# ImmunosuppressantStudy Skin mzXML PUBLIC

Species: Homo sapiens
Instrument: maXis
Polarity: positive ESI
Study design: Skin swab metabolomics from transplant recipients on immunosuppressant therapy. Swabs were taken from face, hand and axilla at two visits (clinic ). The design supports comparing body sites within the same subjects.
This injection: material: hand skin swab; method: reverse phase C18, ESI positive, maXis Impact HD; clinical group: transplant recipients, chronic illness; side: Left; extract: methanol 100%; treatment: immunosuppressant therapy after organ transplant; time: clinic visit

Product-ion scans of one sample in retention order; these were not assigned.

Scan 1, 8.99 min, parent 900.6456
strong (>30%): 117.090 175.134 233.173 505.330 227.201 447.290 331.238 621.417 133.082 853.584 99.081
medium (5-30%): 313.200 679.448 151.101 563.378 506.335 564.379 389.247

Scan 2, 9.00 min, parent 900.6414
strong (>30%): 175.132 117.090 389.248 621.416 227.200 447.288 233.172 737.497 505.338 679.456 157.120 291.219 563.371 215.165 115.073 853.582
medium (5-30%): 795.539 390.256

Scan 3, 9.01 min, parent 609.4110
strong (>30%): 609.412 447.294
medium (5-30%): 389.253 233.174 503.315 505.335 446.283 175.129 409.261 545.358 496.861 603.382 139.072 331.205 607.393 563.366 117.091 607.458

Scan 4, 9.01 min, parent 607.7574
strong (>30%): 371.240 233.170 605.429 467.306 313.204 604.910 175.132 447.291 505.334 117.090 563.376 566.833 389.258 445.274 331.214 322.212 380.244 390.258

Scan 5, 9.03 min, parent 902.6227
strong (>30%): 902.622
medium (5-30%): 175.130 389.251 621.420 233.176 447.292 737.497 505.332 117.091 679.461 853.588 331.204 563.379 564.379 186.122 575.352 738.501 157.125

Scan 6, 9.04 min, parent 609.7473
strong (>30%): 609.745
medium (5-30%): 563.381 313.202 389.253 554.375 429.285 233.174 371.236 554.872 583.905 448.296 409.266 117.089 331.213 390.258 487.327 551.300 573.357

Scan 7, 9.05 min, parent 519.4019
strong (>30%): 263.162
medium (5-30%): 264.165 519.403
weak (<5%): 517.362 263.286 162.907 383.118 151.111 265.172 473.356

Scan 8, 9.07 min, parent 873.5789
strong (>30%): 873.581
medium (5-30%): 203.126 87.044 870.096 319.205 870.603 213.981 707.434 475.290 871.595 341.190 261.168 823.528 200.114 342.198 419.259 204.133 417.243

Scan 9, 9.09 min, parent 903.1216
strong (>30%): 903.124 737.511
medium (5-30%): 389.250 622.417 563.371 621.418 505.332 564.375 99.081 447.288 115.078 175.130 899.614 679.458 895.083 226.996 118.095 901.589

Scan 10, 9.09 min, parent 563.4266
strong (>30%): 563.427
medium (5-30%): 310.310 282.282 561.325 515.328 279.155 561.502 561.547 148.008 147.016 561.457 217.124 101.055 281.145 316.983 91.982 560.393 149.132

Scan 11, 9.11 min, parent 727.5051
strong (>30%): 727.510
medium (5-30%): 725.468 173.153 445.251 427.288 706.338 725.137 725.548 219.131 249.172 431.267 349.286 646.931 139.074 219.059 466.390 647.402 724.815

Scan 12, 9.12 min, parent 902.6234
strong (>30%): 902.613
medium (5-30%): 87.044 899.605 447.291 487.328 900.634 134.999 419.230 227.104 233.175 313.205 175.134 899.037 899.106 621.423 890.620 99.073 200.113

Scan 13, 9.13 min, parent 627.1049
strong (>30%): 505.338 389.251 371.237 409.771 186.126 496.822 211.096 117.091 563.376 123.041 553.359 233.177 624.037 255.159 273.168 345.209 313.193 315.157

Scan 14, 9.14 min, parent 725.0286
strong (>30%): 175.130 723.488 173.153 417.232 209.120 430.278 485.352 443.267 343.165 157.018 147.046 360.204 569.320 89.058 99.044 115.114 87.044 111.080

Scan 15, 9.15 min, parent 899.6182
strong (>30%): 87.043 203.128 899.620 417.245 229.142 233.179 319.212 215.167 99.082 377.250 447.285 602.334 117.091 389.262
medium (5-30%): 855.589 255.160 591.364 399.233

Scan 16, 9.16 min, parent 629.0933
strong (>30%): 629.096
medium (5-30%): 438.794 447.295 621.427 389.248 175.138 622.419 627.474 331.209 467.309 117.092 563.380 525.855 505.337 313.200 496.827 373.234 603.407

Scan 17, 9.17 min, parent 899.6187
strong (>30%): 203.130 87.043 899.614 117.091 261.168
medium (5-30%): 319.212 417.250 229.143 145.084 765.488 175.129 255.236 99.083 341.192 261.100 233.177 359.201 389.251

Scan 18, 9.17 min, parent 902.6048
strong (>30%): 902.603 87.044
medium (5-30%): 900.117 203.127 899.337 255.231 341.196 261.170 737.498 227.202 429.286 899.133 879.096 175.135 591.368 765.519 417.245 900.637

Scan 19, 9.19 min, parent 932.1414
strong (>30%): 932.141
medium (5-30%): 175.133 233.174 563.370 291.219 854.571 902.086 621.420 429.285 929.669 244.163 679.463 226.949 795.534 796.540 622.418 360.246 238.141

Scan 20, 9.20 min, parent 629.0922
strong (>30%): 629.093
medium (5-30%): 621.414 447.293 409.266 505.334 583.895 497.346 626.425 389.251 255.155 390.255 115.077 439.302 117.092 438.795 438.288 133.086 496.835

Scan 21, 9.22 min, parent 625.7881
strong (>30%): 623.036 447.292 622.024 563.380 389.249 505.332 621.418 115.073 467.309
medium (5-30%): 496.823 117.091 175.136 438.795 438.295 496.336 314.201 387.233 409.781

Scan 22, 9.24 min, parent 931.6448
strong (>30%): 931.642 117.092
medium (5-30%): 157.122 295.898 737.503 795.547 175.132 313.196 928.161 447.292 387.234 912.637 505.322 203.128 207.146 738.497 929.661 563.367

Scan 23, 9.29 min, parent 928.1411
strong (>30%): 87.044 203.128 928.133 233.172 115.075 255.154 925.647 229.144 175.136 261.167 117.090 200.121 399.230 679.458 227.201
medium (5-30%): 193.119 371.236 99.077

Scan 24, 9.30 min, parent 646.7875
strong (>30%): 389.246 313.197 371.237 115.077 175.130 233.173 364.220 496.827 545.354 487.330 563.366 622.434 644.505 613.421 97.072 408.252 611.404 281.061

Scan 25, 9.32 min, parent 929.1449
strong (>30%): 87.043 261.167 203.127 929.139 117.090 99.079 341.196 591.369 175.132 417.243 399.230
medium (5-30%): 88.048 204.128 679.467 926.659 881.568 319.205 371.243

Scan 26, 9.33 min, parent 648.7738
strong (>30%): 648.778
medium (5-30%): 496.336 389.253 646.477 621.432 554.373 175.132 563.371 409.262 487.319 117.091 447.293 641.415 331.217 371.232 438.292 195.966 351.222

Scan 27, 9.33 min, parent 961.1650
strong (>30%): 961.166
medium (5-30%): 959.665 233.172 291.223 117.091 958.675 959.105 959.192 175.133 563.388 621.415 931.120 177.121 912.632 302.706 223.952 958.328 680.459

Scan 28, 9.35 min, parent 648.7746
strong (>30%): 648.775 505.335 117.090 389.250 447.293 331.212 400.257 313.193 438.289 563.380
medium (5-30%): 646.466 496.327 467.802 371.242 467.313 226.951 524.837 363.213

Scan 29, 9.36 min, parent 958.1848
strong (>30%): 117.092 233.172 389.244 737.505 175.131 313.197 87.044 487.323 679.459 244.168 99.078 429.286 728.700 621.418 425.313 447.291 97.095
medium (5-30%): 853.585

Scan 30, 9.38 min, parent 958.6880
strong (>30%): 117.091 505.329 621.417 958.685 175.133 157.120 169.032 679.455 737.503 331.207 795.547 291.213 309.273 429.280
medium (5-30%): 150.104 215.152 563.373 796.522

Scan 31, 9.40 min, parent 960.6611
strong (>30%): 960.658
medium (5-30%): 117.089 389.253 853.586 679.467 505.335 738.504 958.168 563.377 175.136 291.224 255.168 621.419 929.414 331.251 145.084 317.876 417.240

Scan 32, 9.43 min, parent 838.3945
strong (>30%): 133.086 119.050 207.104 355.066 147.051 167.055 239.097 163.076 225.044 283.266 89.060 251.120 309.282 124.083 117.089 597.403 77.007 648.092

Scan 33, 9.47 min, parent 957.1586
strong (>30%): 87.043 957.158 203.129 261.171 145.085 117.090 175.131 591.371 371.225 200.122 233.176 159.143 679.453
medium (5-30%): 263.180 457.292 197.118 954.665 621.422

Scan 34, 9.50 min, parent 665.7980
strong (>30%): 117.093 175.131 563.377 447.289 331.210 389.253 487.322 380.243 87.044 301.214 438.286 372.252 385.858 233.176 313.191 99.081 662.494 436.932

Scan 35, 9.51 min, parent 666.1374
strong (>30%): 505.329 371.241 117.092 621.420 563.372 603.408 233.173 447.290 389.250 622.422 175.133 331.199 438.786 583.410 291.216
medium (5-30%): 409.773 115.074 409.268

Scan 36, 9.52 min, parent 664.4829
strong (>30%): 233.171 447.290 389.253 563.368 621.414 467.302 87.044 661.508 117.092 175.134 496.331 583.382 295.897 506.332 661.454 351.224 436.935 445.274

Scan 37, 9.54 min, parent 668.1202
strong (>30%): 668.123
medium (5-30%): 389.249 447.291 563.377 505.331 554.369 331.208 380.251 313.206 467.309 641.935 117.092 175.132 525.344 496.336 554.875 603.414 233.172

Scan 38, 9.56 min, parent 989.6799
strong (>30%): 989.680
medium (5-30%): 987.184 117.091 175.135 986.681 261.168 313.198 87.044 292.214 371.240 447.289 505.326 203.130 707.445 853.615 291.216 233.177 418.297

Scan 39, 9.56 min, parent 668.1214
strong (>30%): 668.120
medium (5-30%): 525.346 505.338 496.330 175.131 117.089 371.241 389.250 506.335 87.042 621.428 561.362 622.422 331.206 390.253 233.177 447.287 467.314

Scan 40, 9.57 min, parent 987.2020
strong (>30%): 87.045 175.133 99.079 233.173 203.129 795.538 983.679 117.093 417.252 563.377 261.170 115.075 622.419 389.256 292.209 448.302 313.194 447.293

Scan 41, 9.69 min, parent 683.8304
strong (>30%): 175.135 496.327 604.413 438.285 295.901 681.440 680.503 621.421 389.254 371.241 87.044 679.465 467.309 380.244 283.261 563.377 390.258 682.024

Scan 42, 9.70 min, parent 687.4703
strong (>30%): 687.469 685.431 431.277 403.248
medium (5-30%): 233.174 467.305 505.331 409.268 681.464 389.252 679.454 313.196 438.284 506.336 563.379 622.414 233.026 516.336

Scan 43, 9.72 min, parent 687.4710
strong (>30%): 687.468 87.044
medium (5-30%): 685.434 389.249 431.284 621.421 467.321 429.286 117.091 505.337 175.134 554.373 679.462 671.092 684.464 233.180 195.969 560.328

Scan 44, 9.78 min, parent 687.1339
strong (>30%): 687.134
medium (5-30%): 117.092 563.384 447.290 431.278 505.332 621.419 685.436 417.237 496.326 679.456 389.249 467.819 234.193 380.242 430.293 468.312 506.338

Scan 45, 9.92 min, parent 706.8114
strong (>30%): 706.812 117.090
medium (5-30%): 87.043 351.732 655.434 545.033 686.819 295.887 563.374 685.948 394.754 458.840 101.108 641.438 691.225 322.924 487.327 351.224

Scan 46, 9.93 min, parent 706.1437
strong (>30%): 706.143
medium (5-30%): 252.876 704.492 87.049 317.879 453.842 389.248 117.091 496.833 170.029 336.220 467.312 690.454 380.249 603.889 481.287 684.901 162.993

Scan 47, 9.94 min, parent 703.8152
strong (>30%): 87.044 175.134 317.878 626.415 655.438 233.175 203.126 458.310 447.280 331.208 394.244 545.893 690.449 690.126 195.150 468.810 154.016 380.739
